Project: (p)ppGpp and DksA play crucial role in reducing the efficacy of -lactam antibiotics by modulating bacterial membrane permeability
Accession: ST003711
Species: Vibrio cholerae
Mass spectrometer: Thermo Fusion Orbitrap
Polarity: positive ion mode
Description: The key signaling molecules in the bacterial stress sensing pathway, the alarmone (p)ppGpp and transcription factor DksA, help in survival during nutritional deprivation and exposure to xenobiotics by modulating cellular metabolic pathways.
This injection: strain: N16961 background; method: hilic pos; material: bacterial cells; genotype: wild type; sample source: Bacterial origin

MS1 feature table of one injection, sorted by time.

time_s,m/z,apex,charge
357,85.0762,1.4e4,-
357,542.0684,7.9e3,-
358,248.8965,8.1e4,-
358,357.0084,6.7e4,-
358,194.9666,5.5e4,-
358,392.9675,4.3e4,-
358,394.9645,2.3e4,-
358,396.9631,1.9e4,-
358,344.0912,1.5e4,-
358,141.1638,9.4e3,-
358,375.1875,9.0e3,-
360,359.0072,3.9e4,-
360,768.1225,1.6e4,-
360,115.0503,1.1e4,-
360,157.0972,9.9e3,-
360,293.1748,7.2e3,-
362,220.0816,8.3e4,-
362,193.0819,6.3e4,-
362,673.9466,5.3e4,-
362,470.0474,3.9e4,-
362,356.1219,3.1e4,-
362,195.1128,2.7e4,-
362,128.0819,1.2e4,-
362,171.1129,9.4e3,-
364,147.9542,6.7e4,-
364,620.0170,6.6e4,-
364,189.1234,6.2e4,-
364,193.1183,5.6e4,-
364,377.0335,5.5e4,-
364,262.0921,5.3e4,-
364,313.0909,5.3e4,-
364,138.0551,4.7e4,-
364,448.9351,4.6e4,-
364,686.2284,4.6e4,-
364,500.0580,4.2e4,-
364,414.9893,3.4e4,-
364,376.1018,3.2e4,-
364,323.0641,2.7e4,-
364,558.0633,2.6e4,-
364,395.0054,2.3e4,-
364,530.0687,2.2e4,-
364,206.0668,2.2e4,-
364,178.0355,1.9e4,-
364,158.0965,1.6e4,-
364,190.1074,1.3e4,-
364,361.0198,1.3e4,-
365,480.1140,7.2e4,-
365,292.1028,6.7e4,-
365,85.0285,6.4e4,-
365,333.0606,5.6e4,-
365,286.0324,5.4e4,-
365,410.9794,4.9e4,-
365,227.0339,4.5e4,-
365,147.0764,4.4e4,-
365,192.0243,4.3e4,-
365,308.0911,4.0e4,-
365,131.0469,3.5e4,-
365,200.1757,3.5e4,-
365,317.0832,3.4e4,-
365,273.2425,2.9e4,-
365,344.1566,2.7e4,-
365,469.2771,2.7e4,-
365,290.1347,2.6e4,-
365,194.1022,2.6e4,-
365,712.2436,2.5e4,-
365,470.1176,2.3e4,-
365,144.9822,2.1e4,-
365,134.0813,2.0e4,-
365,320.1452,1.6e4,-
365,290.2690,1.1e4,-
367,74.0602,8.0e4,-
367,157.0608,7.6e4,-
367,113.1074,6.7e4,-
367,148.5401,6.5e4,-
367,132.0768,6.0e4,-
367,457.1120,5.4e4,-
367,262.1035,5.1e4,-
367,235.1540,4.4e4,-
367,157.1223,4.3e4,-
367,576.0740,3.8e4,-
367,315.1088,3.8e4,-
367,285.1445,3.6e4,-
367,187.1077,3.3e4,-
367,213.2325,2.9e4,-
367,117.0659,2.8e4,-
367,164.0917,1.9e4,-
367,273.1810,1.8e4,-
367,259.2268,1.8e4,-
367,285.0984,1.7e4,-
367,222.1125,1.6e4,-
367,112.0758,1.3e4,-
367,114.0663,1.0e4,-
369,148.0379,8.6e4,-
369,159.0764,8.3e4,-
369,213.1234,6.5e4,-
369,147.5823,6.5e4,-
369,483.9937,5.3e4,-
369,365.1055,5.1e4,-
369,276.1191,5.1e4,-
369,134.0449,4.7e4,-
